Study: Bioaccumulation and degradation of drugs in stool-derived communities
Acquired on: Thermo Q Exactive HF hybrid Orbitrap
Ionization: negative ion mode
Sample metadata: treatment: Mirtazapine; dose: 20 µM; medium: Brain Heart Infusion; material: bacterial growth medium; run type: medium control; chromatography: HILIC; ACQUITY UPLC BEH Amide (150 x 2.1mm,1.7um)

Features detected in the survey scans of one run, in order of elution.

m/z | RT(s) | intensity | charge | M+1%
287.173 | 141 | 5.0e5 | - | -
333.178 | 141 | 4.8e5 | - | -
237.099 | 141 | 3.0e5 | - | -
344.135 | 141 | 1.6e5 | - | -
190.928 | 142 | 7.2e5 | - | -
293.151 | 142 | 6.3e5 | - | -
210.125 | 142 | 5.2e5 | - | -
185.045 | 142 | 4.0e5 | - | -
228.137 | 142 | 2.0e5 | - | -
147.066 | 142 | 1.5e5 | - | -
498.203 | 142 | 1.5e5 | - | -
344.219 | 142 | 1.3e6 | 1 | 18
357.215 | 142 | 5.6e5 | - | -
362.176 | 142 | 3.1e5 | - | -
491.194 | 142 | 3.1e5 | 1 | 21
263.117 | 142 | 2.1e5 | - | -
226.065 | 142 | 2.0e5 | - | -
165.022 | 142 | 1.6e5 | - | -
232.119 | 142 | 1.5e5 | - | -
94.980 | 142 | 1.5e5 | - | -
359.979 | 142 | 1.4e5 | - | -
346.162 | 142 | 1.4e5 | - | -
260.071 | 142 | 1.3e5 | - | -
218.103 | 142 | 1.3e5 | - | -
265.989 | 143 | 1.1e6 | - | -
527.248 | 143 | 9.2e5 | 1 | 32
361.107 | 143 | 5.7e5 | 1 | 15
336.170 | 143 | 4.9e5 | - | -
360.131 | 143 | 4.7e5 | - | -
229.083 | 143 | 4.7e5 | - | -
210.088 | 143 | 4.6e5 | - | -
364.188 | 143 | 4.3e5 | 1 | 27
448.230 | 143 | 4.0e5 | - | -
377.194 | 143 | 3.9e5 | - | -
348.160 | 143 | 3.8e5 | 1 | 17
401.241 | 143 | 3.6e5 | - | -
406.105 | 143 | 3.4e5 | - | -
267.986 | 143 | 3.3e5 | - | -
334.177 | 143 | 3.2e5 | - | -
360.099 | 143 | 3.1e5 | - | -
128.071 | 143 | 2.9e5 | - | -
272.125 | 143 | 2.7e5 | - | -
180.899 | 143 | 2.7e5 | - | -
172.061 | 143 | 2.3e5 | - | -
454.267 | 143 | 2.1e5 | - | -
194.012 | 143 | 2.1e5 | - | -
317.021 | 143 | 2.1e5 | - | -
274.023 | 143 | 2.0e5 | - | -
399.189 | 143 | 1.8e5 | - | -
240.099 | 143 | 1.8e5 | - | -
389.183 | 143 | 1.7e5 | - | -
279.099 | 143 | 1.5e5 | - | -
385.246 | 143 | 1.5e5 | - | -
461.241 | 143 | 1.4e5 | 1 | 42
136.909 | 143 | 1.3e5 | - | -
338.167 | 143 | 1.3e5 | - | -
85.029 | 143 | 1.2e5 | - | -
140.985 | 143 | 1.2e5 | - | -
256.059 | 143 | 7.4e5 | - | -
71.013 | 143 | 7.2e5 | - | -
266.088 | 143 | 7.1e5 | 1 | 12
254.067 | 143 | 6.3e5 | 1 | 21
189.040 | 143 | 6.1e5 | - | -
143.034 | 143 | 6.1e5 | - | -
350.172 | 143 | 4.3e5 | - | -
201.088 | 143 | 4.2e5 | - | -
366.046 | 143 | 3.9e5 | - | -
480.257 | 143 | 3.8e5 | 1 | 34
354.126 | 143 | 3.5e5 | - | -
537.305 | 143 | 3.4e5 | 1 | 21
311.108 | 143 | 2.9e5 | - | -
220.082 | 143 | 2.7e5 | - | -
284.071 | 143 | 2.7e5 | - | -
356.138 | 143 | 2.7e5 | - | -
275.089 | 143 | 2.5e5 | - | -
258.056 | 143 | 2.4e5 | - | -
235.072 | 143 | 2.0e5 | - | -
242.052 | 143 | 1.9e5 | - | -
94.994 | 143 | 1.9e5 | - | -
286.141 | 143 | 1.7e5 | - | -
424.122 | 143 | 1.6e5 | - | -
243.146 | 143 | 1.6e5 | - | -
352.165 | 143 | 1.5e5 | - | -
492.258 | 143 | 1.5e5 | - | -
687.421 | 143 | 1.3e5 | - | -
114.027 | 143 | 1.2e5 | - | -
174.040 | 144 | 1.1e6 | - | -
551.284 | 144 | 9.0e5 | 1 | 26
279.135 | 144 | 8.1e5 | 1 | 17
296.099 | 144 | 8.0e5 | - | -
545.283 | 144 | 6.7e5 | - | -
201.124 | 144 | 5.0e5 | - | -
364.128 | 144 | 4.6e5 | 1 | 19
283.069 | 144 | 3.6e5 | - | -
371.230 | 144 | 2.9e5 | - | -
324.193 | 144 | 2.9e5 | - | -
395.167 | 144 | 2.8e5 | - | -
313.114 | 144 | 2.8e5 | - | -
501.305 | 144 | 2.7e5 | - | -
427.256 | 144 | 2.3e5 | - | -
119.057 | 144 | 2.0e5 | - | -
174.077 | 144 | 1.9e5 | - | -
521.277 | 144 | 1.9e5 | - | -
74.024 | 144 | 1.6e5 | - | -
429.272 | 144 | 1.6e5 | - | -
159.029 | 144 | 1.4e5 | - | -
277.071 | 144 | 1.4e5 | - | -
452.215 | 144 | 1.3e5 | - | -
414.186 | 144 | 1.3e5 | - | -
427.176 | 144 | 1.5e6 | 1 | 19
188.056 | 144 | 8.1e5 | - | -
393.200 | 144 | 8.0e5 | 1 | 18
356.183 | 144 | 6.4e5 | 1 | 18
819.427 | 144 | 5.3e5 | 1 | 46
387.150 | 144 | 4.8e5 | - | -
241.094 | 144 | 4.6e5 | - | -
399.164 | 144 | 3.6e5 | - | -
453.236 | 144 | 2.7e5 | - | -
298.177 | 144 | 2.3e5 | - | -
440.252 | 144 | 1.7e5 | - | -
246.088 | 144 | 1.5e5 | - | -
264.055 | 144 | 1.4e5 | - | -
445.169 | 144 | 1.2e5 | - | -
438.191 | 144 | 1.2e5 | - | -
119.012 | 144 | 4.5e5 | - | -
633.326 | 144 | 3.9e5 | - | -
367.155 | 144 | 3.6e5 | - | -
420.235 | 144 | 1.8e5 | - | -
525.305 | 144 | 1.6e5 | - | -
226.131 | 145 | 6.5e5 | - | -
146.938 | 145 | 4.2e5 | - | -
534.297 | 145 | 3.7e5 | - | -
514.325 | 145 | 2.2e5 | - | -
137.986 | 145 | 2.0e5 | - | -
400.170 | 145 | 1.3e6 | 1 | 21
573.362 | 145 | 1.0e6 | 1 | 26
502.325 | 145 | 7.6e5 | - | -
335.183 | 145 | 3.9e5 | - | -
417.199 | 145 | 3.0e5 | - | -
431.288 | 145 | 2.9e5 | - | -
253.119 | 145 | 2.0e5 | - | -
100.003 | 145 | 2.0e5 | - | -
329.134 | 145 | 1.9e5 | - | -
337.125 | 145 | 1.6e5 | - | -
71.545 | 145 | 1.4e5 | - | -
310.078 | 146 | 1.0e6 | 1 | 9
728.346 | 146 | 8.6e5 | 1 | 39
349.173 | 146 | 3.3e5 | - | -
157.061 | 146 | 3.2e5 | - | -
447.246 | 146 | 2.5e5 | - | -
374.087 | 146 | 1.7e5 | - | -
634.330 | 146 | 1.7e5 | - | -
71.544 | 146 | 1.5e5 | - | -
369.214 | 146 | 1.4e5 | - | -
114.019 | 146 | 1.4e6 | - | -
387.225 | 146 | 8.5e5 | 1 | 27
146.045 | 146 | 7.9e5 | - | -
219.044 | 146 | 6.9e5 | - | -
202.072 | 146 | 5.4e5 | - | -
241.083 | 146 | 3.6e5 | - | -
370.137 | 146 | 2.8e5 | - | -
399.108 | 146 | 2.2e5 | - | -
368.120 | 146 | 2.2e5 | - | -
326.110 | 146 | 2.1e5 | - | -
96.969 | 146 | 2.0e5 | - | -
251.117 | 146 | 1.8e5 | - | -
178.976 | 146 | 1.7e5 | - | -
273.109 | 146 | 1.5e5 | - | -
423.202 | 146 | 1.5e5 | - | -
126.055 | 146 | 1.4e5 | - | -
373.173 | 146 | 1.3e5 | - | -
328.107 | 147 | 1.4e6 | 1 | 11
301.141 | 147 | 7.2e5 | 1 | 11
448.230 | 147 | 6.9e5 | 1 | 22
355.162 | 147 | 6.8e5 | 1 | 11
61.987 | 147 | 6.6e5 | - | -
293.974 | 147 | 6.3e5 | - | -
343.199 | 147 | 3.9e5 | - | -
98.024 | 147 | 3.8e5 | - | -
274.120 | 147 | 3.7e5 | - | -
201.051 | 147 | 3.2e5 | - | -
369.178 | 147 | 3.1e5 | - | -
237.099 | 147 | 3.0e5 | - | -
516.250 | 147 | 2.9e5 | - | -
397.020 | 147 | 2.5e5 | - | -
513.305 | 147 | 2.4e5 | - | -
243.099 | 147 | 2.1e5 | - | -
158.045 | 147 | 2.0e5 | - | -
469.230 | 147 | 2.0e5 | - | -
836.433 | 147 | 1.7e5 | - | -
185.093 | 147 | 1.7e5 | - | -
484.278 | 147 | 1.6e5 | - | -
419.207 | 147 | 1.5e5 | - | -
413.241 | 147 | 1.5e5 | - | -
315.120 | 147 | 1.4e5 | - | -
70.029 | 147 | 1.3e5 | - | -
212.056 | 147 | 1.2e5 | - | -
415.173 | 147 | 1.5e6 | 1 | 16
191.019 | 147 | 1.0e6 | 1 | 8
287.125 | 147 | 8.6e5 | 1 | 13
277.119 | 147 | 6.3e5 | 1 | 16
302.136 | 147 | 6.3e5 | - | -
259.049 | 147 | 6.1e5 | - | -
304.133 | 147 | 4.4e5 | - | -
176.002 | 147 | 3.9e5 | - | -
335.074 | 147 | 3.3e5 | - | -
257.114 | 147 | 3.2e5 | - | -
78.985 | 147 | 3.1e5 | - | -
351.060 | 147 | 2.9e5 | - | -
334.978 | 147 | 2.7e5 | - | -
274.093 | 147 | 2.3e5 | - | -
429.199 | 147 | 2.1e5 | - | -
471.283 | 147 | 2.1e5 | - | -
294.083 | 147 | 1.7e5 | - | -
287.968 | 147 | 1.7e5 | - | -
157.025 | 147 | 1.6e5 | - | -
442.267 | 147 | 1.6e5 | - | -
338.111 | 147 | 1.6e5 | - | -
356.066 | 147 | 1.5e5 | - | -
345.130 | 147 | 1.5e5 | - | -
391.139 | 147 | 1.5e5 | - | -
246.062 | 147 | 1.4e5 | - | -
144.991 | 147 | 1.4e5 | - | -
387.061 | 147 | 1.2e5 | - | -
133.050 | 147 | 1.1e6 | - | -
187.941 | 147 | 9.6e5 | - | -
231.098 | 147 | 9.3e5 | 1 | 12
242.052 | 147 | 8.5e5 | - | -
187.072 | 147 | 8.3e5 | - | -
445.183 | 147 | 5.9e5 | 1 | 23
147.029 | 147 | 3.1e5 | - | -
156.093 | 147 | 2.9e5 | - | -
367.105 | 147 | 2.7e5 | - | -
332.998 | 147 | 2.7e5 | - | -
219.077 | 147 | 2.6e5 | - | -
243.062 | 147 | 2.2e5 | - | -
218.067 | 147 | 2.0e5 | - | -
284.045 | 147 | 1.7e5 | - | -
188.941 | 147 | 1.5e5 | - | -
367.136 | 147 | 1.4e5 | - | -
756.395 | 148 | 7.1e5 | 1 | 47
510.267 | 148 | 5.1e5 | 1 | 28
232.931 | 148 | 4.9e5 | 1 | 18
119.059 | 148 | 3.5e5 | - | -
617.277 | 148 | 2.2e5 | 1 | 43
233.930 | 148 | 1.6e5 | - | -
227.078 | 148 | 1.4e5 | - | -
342.167 | 148 | 1.2e5 | - | -
142.050 | 148 | 1.2e6 | 1 | 6
68.995 | 148 | 9.8e5 | - | -
279.135 | 148 | 7.8e5 | 1 | 17
322.114 | 148 | 6.8e5 | - | -
366.180 | 148 | 6.5e5 | 1 | 16
376.188 | 148 | 4.3e5 | - | -
272.162 | 148 | 4.2e5 | - | -
459.199 | 148 | 2.9e5 | - | -
229.937 | 148 | 2.7e5 | - | -
501.200 | 148 | 2.4e5 | - | -
470.262 | 148 | 2.1e5 | - | -
267.010 | 148 | 2.0e5 | - | -
316.115 | 148 | 1.9e5 | - | -
249.019 | 148 | 1.7e5 | - | -
217.083 | 148 | 1.5e5 | - | -
175.024 | 148 | 1.3e5 | - | -
332.146 | 148 | 1.3e5 | - | -
194.905 | 148 | 1.3e5 | - | -
245.044 | 148 | 1.3e5 | - | -
117.018 | 149 | 8.9e5 | - | -
409.147 | 149 | 6.6e5 | - | -
305.081 | 149 | 6.0e5 | - | -
201.957 | 149 | 5.8e5 | - | -
117.928 | 149 | 5.2e5 | - | -
245.096 | 149 | 4.4e5 | - | -
177.040 | 149 | 4.4e5 | - | -
75.008 | 149 | 4.1e5 | - | -
363.178 | 149 | 3.2e5 | - | -
144.077 | 149 | 2.8e5 | - | -
134.894 | 149 | 2.6e5 | - | -
319.097 | 149 | 2.4e5 | - | -
114.933 | 149 | 2.3e5 | - | -
118.923 | 149 | 2.0e5 | - | -
364.011 | 149 | 1.7e5 | - | -
355.199 | 149 | 1.6e5 | - | -
444.197 | 149 | 1.4e5 | - | -
358.199 | 149 | 1.4e5 | - | -
235.926 | 149 | 1.3e5 | - | -
213.957 | 149 | 1.3e5 | - | -
105.018 | 149 | 1.2e5 | - | -
118.926 | 149 | 1.2e5 | - | -
393.188 | 149 | 1.1e6 | 1 | 18
116.920 | 149 | 7.6e5 | - | -
401.157 | 149 | 5.7e5 | - | -
297.071 | 149 | 4.1e5 | - | -
284.162 | 149 | 3.3e5 | - | -
371.230 | 149 | 3.0e5 | - | -
88.039 | 149 | 2.8e5 | - | -
409.246 | 149 | 2.7e5 | - | -
444.247 | 149 | 2.7e5 | - | -
333.130 | 149 | 2.6e5 | - | -
657.326 | 149 | 2.5e5 | 1 | 53
170.045 | 149 | 2.3e5 | - | -
488.273 | 149 | 2.3e5 | - | -
314.136 | 149 | 2.0e5 | - | -
425.160 | 149 | 1.9e5 | - | -
131.045 | 149 | 1.9e5 | - | -
224.067 | 149 | 1.9e5 | - | -
278.981 | 149 | 1.7e5 | - | -
236.093 | 149 | 1.4e5 | - | -
292.140 | 149 | 1.3e5 | - | -
143.034 | 150 | 1.4e6 | - | -
99.925 | 150 | 8.1e5 | - | -
129.936 | 150 | 6.2e5 | - | -
252.099 | 150 | 3.5e5 | - | -
179.099 | 150 | 3.1e5 | - | -
260.104 | 150 | 2.1e5 | - | -
85.029 | 150 | 2.0e5 | - | -
365.058 | 150 | 1.3e5 | - | -
132.923 | 150 | 7.4e5 | - | -
187.022 | 150 | 4.5e5 | - | -
98.938 | 150 | 3.9e5 | - | -
174.926 | 150 | 2.8e5 | - | -
261.979 | 150 | 2.6e5 | - | -
142.928 | 150 | 2.4e5 | - | -
117.918 | 150 | 2.1e5 | - | -
113.988 | 150 | 1.3e6 | - | -
269.112 | 150 | 6.1e5 | 1 | 12
113.925 | 150 | 4.7e5 | - | -
102.931 | 150 | 2.2e5 | - | -
267.060 | 151 | 7.9e5 | 1 | 10
102.956 | 151 | 2.7e5 | - | -
523.253 | 151 | 2.4e5 | - | -
622.892 | 151 | 2.4e5 | - | -
289.081 | 151 | 2.3e5 | - | -
725.376 | 151 | 1.4e5 | 2 | 141
759.369 | 151 | 1.4e5 | 2 | 47
248.054 | 151 | 1.2e6 | 1 | 10
792.861 | 151 | 9.0e5 | 1 | 16
316.041 | 151 | 8.1e5 | 1 | 18
690.880 | 151 | 6.1e5 | 1 | 15
860.849 | 151 | 5.6e5 | - | -
758.867 | 151 | 5.1e5 | 1 | 13
826.855 | 151 | 4.0e5 | - | -
384.029 | 151 | 3.5e5 | - | -
335.048 | 151 | 3.3e5 | - | -
452.017 | 151 | 2.5e5 | - | -
894.843 | 151 | 2.5e5 | - | -
337.099 | 151 | 2.4e5 | - | -
691.382 | 151 | 1.9e5 | 2 | 47
326.125 | 151 | 1.8e5 | - | -
403.035 | 151 | 1.5e5 | - | -
520.004 | 151 | 1.5e5 | - | -
793.362 | 152 | 1.8e5 | 2 | 76
62.240 | 152 | 1.4e5 | - | -
62.241 | 152 | 1.4e5 | - | -
184.059 | 152 | 4.0e5 | - | -
367.110 | 152 | 2.3e5 | - | -
84.990 | 152 | 1.9e5 | - | -
495.190 | 152 | 1.9e5 | - | -
112.648 | 152 | 1.9e5 | - | -
160.061 | 153 | 1.2e6 | 1 | 8
323.084 | 153 | 6.8e5 | - | -
299.123 | 153 | 5.2e5 | - | -
391.071 | 153 | 3.0e5 | - | -
228.049 | 153 | 2.1e5 | - | -
215.997 | 153 | 2.0e5 | - | -
156.077 | 153 | 1.9e5 | - | -
353.094 | 153 | 1.8e5 | - | -
543.169 | 153 | 1.6e5 | - | -
101.933 | 153 | 8.0e5 | - | -
145.923 | 153 | 4.5e5 | - | -
671.936 | 153 | 3.6e5 | - | -
739.923 | 153 | 2.9e5 | - | -
732.399 | 153 | 1.9e5 | - | -
133.923 | 153 | 1.7e5 | - | -
399.985 | 153 | 1.2e6 | - | -
467.973 | 153 | 7.3e5 | - | -
535.961 | 153 | 5.2e5 | - | -
603.948 | 153 | 4.1e5 | - | -
475.181 | 153 | 3.7e5 | 1 | 28
807.910 | 153 | 2.3e5 | - | -
360.128 | 153 | 1.5e5 | - | -
506.237 | 154 | 1.3e6 | 1 | 28
227.077 | 154 | 1.2e6 | - | -
219.081 | 154 | 1.1e6 | - | -
173.926 | 154 | 8.9e5 | - | -
473.208 | 154 | 6.1e5 | - | -
201.981 | 154 | 4.5e5 | - | -
285.107 | 154 | 4.1e5 | - | -
358.199 | 154 | 3.7e5 | - | -
370.162 | 154 | 3.6e5 | - | -
316.188 | 154 | 3.4e5 | - | -
129.936 | 154 | 2.9e5 | - | -
551.010 | 154 | 2.6e5 | - | -
297.070 | 154 | 2.5e5 | - | -
443.179 | 154 | 2.5e5 | - | -
342.131 | 154 | 2.1e5 | - | -
512.272 | 154 | 1.9e5 | - | -
209.066 | 154 | 1.7e5 | - | -
372.214 | 154 | 1.5e5 | - | -
489.236 | 154 | 1.3e5 | - | -
